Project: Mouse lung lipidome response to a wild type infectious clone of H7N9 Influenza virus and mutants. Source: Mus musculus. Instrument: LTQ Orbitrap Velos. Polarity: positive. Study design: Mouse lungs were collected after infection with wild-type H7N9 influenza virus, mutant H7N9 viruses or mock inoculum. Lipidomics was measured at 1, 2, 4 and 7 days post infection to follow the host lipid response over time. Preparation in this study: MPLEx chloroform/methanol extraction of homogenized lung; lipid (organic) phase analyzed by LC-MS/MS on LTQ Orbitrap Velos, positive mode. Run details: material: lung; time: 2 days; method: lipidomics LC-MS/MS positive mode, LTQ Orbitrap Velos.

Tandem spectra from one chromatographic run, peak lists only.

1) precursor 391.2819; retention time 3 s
113.071: 34%; 148.947: 100%; 167.041: 19%; 261.001: 28%; 279.125: 93%

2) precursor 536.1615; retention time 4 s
147.065: 4%; 149.044: 59%; 167.054: 13%; 221.083: 12%; 223.062: 10%
225.042: 4%; 239.094: 5%; 281.050: 81%; 299.060: 100%; 326.963: 6%
341.016: 10%; 344.974: 23%; 359.027: 16%; 415.034: 47%

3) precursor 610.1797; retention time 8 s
149.044: 16%; 167.054: 5%; 221.083: 26%; 239.093: 11%; 266.997: 5%
281.050: 14%; 285.008: 28%; 299.060: 17%; 344.974: 5%; 355.068: 100%
400.983: 12%; 415.035: 7%; 418.994: 7%

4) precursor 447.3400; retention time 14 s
128.953: 100%; 340.880: 42%

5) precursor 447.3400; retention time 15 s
85.114: 13%; 141.051: 53%; 149.035: 6%; 288.063: 9%; 289.108: 84%
307.171: 32%; 343.183: 7%; 402.301: 4%; 429.350: 13%; 431.013: 100%
432.130: 5%

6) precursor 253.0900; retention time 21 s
59.072: 45%; 127.136: 4%; 151.130: 6%; 155.161: 4%; 175.123: 9%
179.143: 7%; 189.172: 5%; 193.144: 10%; 194.999: 64%; 197.119: 7%
207.194: 11%; 211.041: 9%; 211.850: 14%; 217.195: 16%; 225.136: 6%
235.139: 100%; 236.061: 7%

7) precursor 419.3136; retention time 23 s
127.067: 60%; 149.035: 15%; 265.266: 8%; 275.057: 100%; 293.109: 33%
358.973: 5%; 361.240: 5%; 374.166: 6%; 378.051: 7%; 401.420: 16%

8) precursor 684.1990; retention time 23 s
149.044: 31%; 167.054: 4%; 207.030: 4%; 221.083: 31%; 223.063: 5%
225.042: 30%; 239.093: 16%; 281.049: 12%; 285.007: 19%; 299.061: 13%
341.017: 61%; 355.068: 55%; 359.027: 100%; 400.983: 8%; 429.086: 31%
474.997: 5%

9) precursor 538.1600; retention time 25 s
149.044: 100%; 150.042: 12%; 151.041: 26%; 167.054: 20%; 221.082: 13%
223.080: 11%; 281.050: 62%; 282.050: 28%; 283.047: 66%; 299.060: 74%
300.061: 35%; 301.057: 79%; 343.011: 10%; 344.972: 14%; 345.975: 12%
346.972: 41%; 361.023: 13%; 417.032: 25%

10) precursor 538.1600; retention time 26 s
281.056: 8%; 282.076: 5%; 283.058: 11%; 505.108: 34%; 521.132: 100%
521.733: 7%

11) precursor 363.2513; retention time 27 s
104.992: 14%; 113.849: 5%; 137.132: 5%; 139.112: 5%; 144.062: 100%
149.022: 38%; 205.047: 36%; 258.048: 5%; 277.964: 6%; 298.012: 6%
345.232: 5%; 359.246: 6%; 361.037: 8%

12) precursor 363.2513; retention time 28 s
99.114: 35%; 149.014: 17%; 205.020: 13%; 247.083: 100%; 265.185: 16%
281.146: 6%; 287.083: 4%; 300.254: 6%; 303.032: 5%; 305.166: 7%
344.990: 48%; 345.989: 13%

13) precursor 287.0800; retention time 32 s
176.969: 100%; 204.950: 15%; 224.971: 5%; 227.043: 24%; 242.296: 4%
269.147: 20%; 270.148: 12%

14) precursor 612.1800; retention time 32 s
149.044: 25%; 221.084: 30%; 222.083: 9%; 223.080: 12%; 239.093: 13%
281.051: 14%; 283.048: 10%; 285.008: 24%; 286.008: 9%; 287.005: 21%
299.061: 17%; 301.058: 13%; 355.068: 57%; 356.068: 31%; 357.066: 100%
402.980: 13%; 417.035: 14%; 420.991: 11%

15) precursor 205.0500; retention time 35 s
114.979: 3%; 116.995: 3%; 140.995: 4%; 143.011: 3%; 145.026: 3%
146.034: 15%; 159.042: 2%; 161.057: 22%; 161.984: 1%; 163.037: 12%
164.000: 2%; 164.044: 8%; 174.040: 3%; 178.024: 4%; 188.020: 2%
189.063: 3%; 203.031: 2%; 205.047: 100%

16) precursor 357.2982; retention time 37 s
111.054: 4%; 114.990: 59%; 132.980: 26%; 227.151: 18%; 245.081: 100%
257.290: 5%; 267.783: 5%; 287.223: 4%; 291.707: 5%; 293.150: 8%
294.068: 5%; 296.946: 5%; 312.113: 4%; 315.174: 6%; 315.803: 4%
339.148: 22%; 340.178: 12%; 348.760: 5%

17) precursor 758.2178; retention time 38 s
90.965: 6%; 149.044: 71%; 167.055: 12%; 173.185: 6%; 184.072: 7%
221.083: 34%; 225.042: 33%; 239.094: 16%; 281.050: 89%; 285.009: 11%
299.061: 100%; 326.963: 6%; 341.017: 48%; 344.975: 15%; 355.068: 39%
359.027: 73%; 415.035: 50%; 429.088: 14%

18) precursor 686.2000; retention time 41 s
340.969: 13%; 343.081: 8%; 355.073: 16%; 356.147: 6%; 357.104: 16%
429.104: 44%; 430.079: 32%; 431.097: 100%; 431.961: 5%; 446.231: 5%
447.171: 7%; 668.282: 9%

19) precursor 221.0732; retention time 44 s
95.076: 7%; 109.147: 23%; 123.025: 10%; 137.053: 6%; 147.163: 8%
153.181: 10%; 160.988: 72%; 161.891: 10%; 163.031: 22%; 165.066: 33%
173.003: 6%; 176.059: 51%; 177.129: 21%; 179.160: 45%; 180.011: 62%
186.007: 7%; 203.228: 100%; 204.213: 25%

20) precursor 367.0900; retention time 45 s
245.767: 7%; 284.996: 7%; 307.234: 5%; 308.248: 8%; 308.987: 100%
319.146: 6%; 321.126: 6%; 331.366: 5%; 339.234: 5%; 340.018: 36%
349.244: 40%; 350.330: 10%

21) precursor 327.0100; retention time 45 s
98.984: 100%; 174.991: 32%; 250.998: 5%

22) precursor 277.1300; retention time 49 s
117.148: 6%; 147.129: 5%; 148.975: 8%; 155.186: 6%; 157.019: 11%
171.173: 6%; 175.129: 8%; 203.147: 100%; 205.157: 10%; 206.074: 5%
217.159: 7%; 230.223: 7%; 231.078: 20%; 233.047: 12%; 235.973: 15%
241.181: 7%; 242.098: 6%; 249.192: 8%

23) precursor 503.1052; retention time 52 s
221.068: 20%; 229.125: 11%; 281.037: 100%; 327.236: 14%; 341.126: 15%
414.966: 32%; 418.036: 12%; 421.442: 15%; 428.379: 13%; 439.764: 18%
440.408: 23%; 443.465: 12%; 458.082: 19%; 460.165: 11%; 484.356: 16%
485.069: 15%; 486.241: 32%; 494.706: 21%

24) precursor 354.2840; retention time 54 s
103.037: 100%; 175.080: 68%; 256.266: 4%; 266.938: 9%; 309.291: 8%
319.236: 6%; 336.251: 14%; 337.211: 42%

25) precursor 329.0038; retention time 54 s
98.984: 100%; 144.063: 4%; 174.991: 13%; 176.988: 6%; 268.263: 6%

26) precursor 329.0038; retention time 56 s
175.057: 12%; 177.009: 7%; 251.000: 58%; 252.046: 5%; 253.006: 100%
269.030: 7%; 283.351: 6%; 284.335: 9%; 311.192: 5%; 312.221: 8%

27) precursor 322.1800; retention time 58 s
259.161: 8%; 262.008: 5%; 277.074: 100%; 278.091: 7%; 280.936: 6%
286.252: 5%; 304.143: 22%; 305.130: 16%

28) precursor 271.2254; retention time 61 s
137.013: 5%; 158.952: 8%; 171.099: 4%; 187.010: 14%; 196.995: 5%
201.243: 10%; 212.190: 5%; 213.250: 7%; 229.265: 9%; 235.223: 9%
243.114: 23%; 253.140: 100%; 254.202: 39%

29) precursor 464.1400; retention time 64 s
379.931: 5%; 383.221: 6%; 401.203: 6%; 419.177: 51%; 421.803: 5%
446.082: 16%; 447.116: 100%

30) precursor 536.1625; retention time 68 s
149.044: 57%; 167.054: 13%; 221.083: 13%; 223.062: 11%; 225.041: 5%
239.094: 6%; 281.050: 79%; 299.060: 100%; 326.964: 6%; 341.016: 10%
344.975: 23%; 359.027: 17%; 415.035: 45%

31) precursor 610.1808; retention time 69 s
149.044: 17%; 221.083: 28%; 239.093: 12%; 281.050: 15%; 285.008: 30%
299.060: 18%; 344.975: 5%; 355.068: 100%; 400.982: 12%; 415.034: 10%
418.992: 7%

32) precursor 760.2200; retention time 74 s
221.119: 8%; 281.023: 71%; 282.113: 28%; 283.018: 32%; 341.101: 15%
343.060: 15%; 355.097: 8%; 357.039: 10%; 429.197: 27%; 430.223: 12%
431.166: 30%; 503.065: 23%; 504.202: 34%; 505.201: 100%; 575.762: 28%
673.523: 9%; 742.464: 11%; 743.285: 14%

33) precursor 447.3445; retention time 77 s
99.099: 16%; 141.075: 70%; 149.012: 4%; 286.834: 5%; 289.195: 80%
307.222: 37%; 384.182: 4%; 402.196: 4%; 429.256: 12%; 430.283: 7%
431.096: 100%

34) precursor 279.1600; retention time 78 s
93.861: 6%; 114.950: 7%; 123.081: 8%; 149.023: 100%; 149.130: 7%
165.133: 7%; 189.195: 7%; 241.156: 8%; 261.220: 14%

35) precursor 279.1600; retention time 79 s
149.002: 29%; 167.066: 7%; 203.195: 5%; 204.990: 100%; 223.119: 4%
243.198: 8%; 261.209: 20%

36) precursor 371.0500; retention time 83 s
110.942: 4%; 129.061: 32%; 147.054: 21%; 195.102: 13%; 241.081: 38%
259.182: 100%; 268.299: 6%; 295.075: 8%; 326.283: 7%; 329.084: 46%
353.134: 23%; 355.095: 48%

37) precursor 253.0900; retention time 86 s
175.039: 5%; 183.205: 4%; 193.120: 7%; 195.065: 20%; 197.181: 10%
207.242: 7%; 211.017: 7%; 217.203: 25%; 235.155: 100%; 235.942: 5%

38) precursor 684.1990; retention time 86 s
149.044: 31%; 167.054: 5%; 221.083: 38%; 223.061: 7%; 225.042: 31%
239.093: 16%; 281.049: 12%; 285.008: 17%; 299.060: 13%; 341.016: 63%
355.068: 54%; 359.026: 100%; 400.982: 9%; 418.996: 4%; 429.086: 30%

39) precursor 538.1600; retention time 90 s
149.044: 96%; 150.042: 11%; 151.041: 27%; 167.055: 22%; 221.083: 13%
281.049: 66%; 282.050: 24%; 283.046: 71%; 299.060: 83%; 300.060: 41%
301.057: 100%; 328.962: 12%; 343.013: 10%; 344.974: 18%; 345.974: 14%
346.972: 45%; 361.023: 16%; 417.033: 31%

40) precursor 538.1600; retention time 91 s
281.071: 8%; 282.104: 5%; 283.070: 14%; 505.115: 42%; 520.231: 7%
521.190: 100%

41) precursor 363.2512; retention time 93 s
149.059: 13%; 247.084: 100%; 265.128: 23%; 318.180: 6%; 321.272: 4%
345.139: 29%; 346.132: 7%

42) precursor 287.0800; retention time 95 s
177.000: 100%; 227.064: 7%; 231.094: 5%; 241.206: 5%; 242.121: 5%
251.150: 4%; 269.250: 25%; 270.191: 16%

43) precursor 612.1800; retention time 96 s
149.044: 23%; 221.083: 28%; 222.083: 8%; 223.080: 13%; 239.093: 13%
281.050: 12%; 283.048: 7%; 285.008: 29%; 286.008: 10%; 287.005: 23%
299.061: 17%; 301.059: 10%; 355.068: 58%; 356.069: 37%; 357.066: 100%
402.979: 10%; 417.030: 13%; 420.995: 7%

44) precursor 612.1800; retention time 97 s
221.017: 5%; 266.948: 5%; 281.022: 5%; 282.964: 8%; 355.047: 52%
356.092: 33%; 357.039: 100%; 373.059: 5%; 579.135: 12%; 594.221: 5%
595.147: 10%

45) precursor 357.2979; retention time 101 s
115.022: 55%; 132.953: 23%; 227.125: 31%; 245.144: 100%; 297.254: 6%
312.221: 8%; 315.755: 23%; 339.387: 26%; 340.295: 5%

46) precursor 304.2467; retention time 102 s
107.090: 4%; 113.061: 8%; 145.059: 10%; 227.213: 6%; 241.163: 30%
244.010: 10%; 258.205: 6%; 259.174: 22%; 259.788: 5%; 261.068: 5%
286.126: 34%; 287.179: 100%; 287.990: 7%

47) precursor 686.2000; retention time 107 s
341.029: 10%; 342.115: 7%; 343.089: 9%; 355.256: 9%; 357.103: 17%
429.129: 52%; 430.186: 30%; 431.168: 100%; 623.425: 6%; 668.515: 5%

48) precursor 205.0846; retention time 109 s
118.090: 7%; 121.134: 6%; 133.028: 28%; 135.137: 6%; 137.000: 6%
145.025: 9%; 149.100: 66%; 163.190: 38%; 164.012: 100%; 177.005: 9%

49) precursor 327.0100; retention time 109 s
98.984: 100%; 174.991: 14%; 233.036: 6%

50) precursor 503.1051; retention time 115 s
221.119: 10%; 281.071: 100%; 311.279: 6%; 313.001: 6%; 333.312: 5%
345.867: 5%; 404.279: 7%; 415.057: 22%; 419.177: 12%; 423.937: 6%
432.179: 5%; 440.252: 13%; 442.777: 11%; 445.198: 16%; 458.501: 7%
465.548: 9%; 472.734: 6%; 486.272: 17%

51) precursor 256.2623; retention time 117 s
100.080: 9%; 144.834: 11%; 165.201: 12%; 196.910: 14%; 198.138: 9%
199.015: 5%; 209.113: 8%; 211.081: 7%; 214.795: 7%; 215.886: 21%
220.171: 20%; 223.228: 7%; 224.112: 7%; 225.097: 7%; 228.119: 27%
229.133: 8%; 238.195: 100%; 239.209: 41%

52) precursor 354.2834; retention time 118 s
103.072: 100%; 175.042: 66%; 267.058: 9%; 291.094: 5%; 295.045: 5%
309.288: 7%; 312.723: 5%; 336.144: 19%; 337.195: 55%

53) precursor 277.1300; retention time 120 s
111.127: 7%; 149.056: 5%; 156.993: 7%; 173.009: 8%; 191.182: 7%
201.116: 5%; 203.069: 100%; 204.891: 8%; 217.027: 6%; 221.132: 5%
231.114: 25%; 259.130: 55%; 260.074: 21%

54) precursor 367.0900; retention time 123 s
309.025: 100%; 340.126: 41%; 349.349: 17%

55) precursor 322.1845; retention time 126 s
209.917: 4%; 262.155: 5%; 277.073: 100%; 277.930: 15%; 280.284: 8%
280.967: 5%; 287.163: 4%; 304.144: 31%; 305.220: 6%

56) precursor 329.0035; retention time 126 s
98.984: 100%; 174.991: 10%; 176.988: 6%; 268.261: 6%

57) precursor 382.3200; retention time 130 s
103.078: 77%; 171.810: 10%; 175.115: 28%; 204.223: 16%; 215.100: 8%
240.197: 11%; 279.101: 12%; 309.076: 11%; 310.118: 15%; 312.317: 9%
322.229: 23%; 333.991: 17%; 337.157: 50%; 338.226: 12%; 340.947: 11%
341.890: 13%; 364.218: 100%; 364.915: 36%

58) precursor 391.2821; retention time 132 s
113.059: 33%; 148.980: 100%; 167.071: 19%; 261.022: 27%; 279.131: 91%

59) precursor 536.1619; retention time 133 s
149.044: 55%; 167.054: 11%; 221.083: 11%; 223.062: 11%; 239.093: 6%
281.050: 75%; 299.060: 100%; 326.963: 6%; 341.016: 10%; 344.974: 24%
359.026: 14%; 415.034: 47%

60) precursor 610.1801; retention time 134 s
149.044: 17%; 221.083: 26%; 239.093: 12%; 266.998: 4%; 281.050: 15%
285.008: 26%; 299.060: 18%; 344.975: 5%; 355.068: 100%; 400.982: 11%
415.034: 8%; 418.993: 8%

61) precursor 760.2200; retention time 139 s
265.132: 10%; 281.063: 63%; 281.986: 10%; 282.984: 44%; 341.096: 16%
343.179: 12%; 355.974: 11%; 371.128: 13%; 429.236: 18%; 431.094: 44%
503.139: 21%; 504.175: 33%; 505.170: 100%; 575.598: 22%; 679.500: 9%
704.472: 12%; 742.510: 28%; 743.365: 12%

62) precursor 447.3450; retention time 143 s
85.070: 13%; 99.116: 12%; 141.059: 74%; 141.814: 4%; 149.044: 4%
270.290: 4%; 289.193: 100%; 307.232: 42%; 343.189: 4%; 402.264: 5%
417.680: 4%; 428.828: 5%; 429.434: 8%; 430.279: 5%; 431.109: 77%

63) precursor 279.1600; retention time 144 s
149.010: 24%; 167.057: 5%; 204.986: 100%; 233.137: 5%; 237.903: 5%
243.253: 4%; 261.137: 25%

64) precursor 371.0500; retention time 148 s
111.094: 9%; 128.987: 31%; 147.005: 33%; 195.016: 11%; 241.136: 35%
259.130: 100%; 283.151: 4%; 295.059: 6%; 311.022: 12%; 326.212: 4%
328.219: 4%; 329.029: 59%; 329.909: 5%; 353.146: 10%; 355.012: 50%

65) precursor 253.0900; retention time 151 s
136.986: 6%; 139.080: 5%; 147.110: 5%; 165.096: 6%; 169.141: 4%
195.036: 40%; 197.144: 7%; 207.259: 15%; 209.169: 5%; 211.016: 16%
217.213: 31%; 235.185: 100%; 235.966: 8%

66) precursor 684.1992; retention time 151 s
149.044: 27%; 167.054: 8%; 221.083: 39%; 223.062: 6%; 225.041: 29%
239.094: 20%; 281.050: 12%; 285.008: 23%; 299.060: 17%; 341.016: 63%
355.068: 60%; 359.026: 100%; 400.982: 12%; 418.996: 7%; 429.087: 29%
475.003: 5%

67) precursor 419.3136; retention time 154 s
85.111: 13%; 127.062: 62%; 148.960: 15%; 275.071: 100%; 279.081: 5%
293.084: 41%; 320.986: 14%; 356.217: 11%; 374.200: 6%; 401.339: 15%
402.266: 4%

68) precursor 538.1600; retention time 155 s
149.044: 100%; 150.043: 10%; 151.041: 25%; 167.055: 18%; 221.083: 14%
281.050: 58%; 282.051: 20%; 283.047: 64%; 299.060: 81%; 300.060: 36%
301.058: 81%; 328.961: 10%; 343.011: 10%; 344.974: 18%; 345.974: 9%
346.972: 39%; 361.024: 12%; 417.034: 28%

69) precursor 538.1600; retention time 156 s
280.945: 10%; 282.109: 4%; 283.012: 12%; 505.099: 46%; 520.478: 6%
521.121: 100%

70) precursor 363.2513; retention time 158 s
99.096: 43%; 149.002: 24%; 246.289: 6%; 247.100: 100%; 247.844: 5%
265.112: 20%; 300.247: 13%; 318.282: 4%; 345.226: 18%; 346.226: 5%

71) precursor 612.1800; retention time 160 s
149.044: 34%; 221.083: 29%; 222.084: 9%; 223.080: 13%; 239.093: 16%
281.050: 13%; 283.045: 16%; 285.008: 35%; 286.008: 13%; 287.005: 24%
299.060: 20%; 300.060: 11%; 301.058: 10%; 355.068: 67%; 356.068: 42%
357.066: 100%; 402.981: 20%; 417.033: 8%

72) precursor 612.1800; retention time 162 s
220.997: 5%; 281.046: 5%; 355.018: 52%; 356.034: 35%; 357.015: 100%
373.145: 4%; 427.423: 5%; 514.088: 4%; 567.321: 14%; 579.170: 11%
594.413: 8%; 595.307: 7%

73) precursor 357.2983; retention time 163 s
113.137: 16%; 114.987: 60%; 133.065: 28%; 177.197: 5%; 227.159: 22%
245.179: 100%; 254.286: 10%; 257.158: 8%; 269.034: 6%; 283.174: 9%
297.117: 7%; 312.198: 47%; 315.154: 6%; 325.156: 21%; 329.165: 6%
339.225: 53%; 340.195: 20%; 348.731: 12%

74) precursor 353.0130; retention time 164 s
181.089: 6%; 207.126: 8%; 299.194: 7%; 307.997: 30%; 317.197: 85%
335.206: 100%; 335.942: 5%
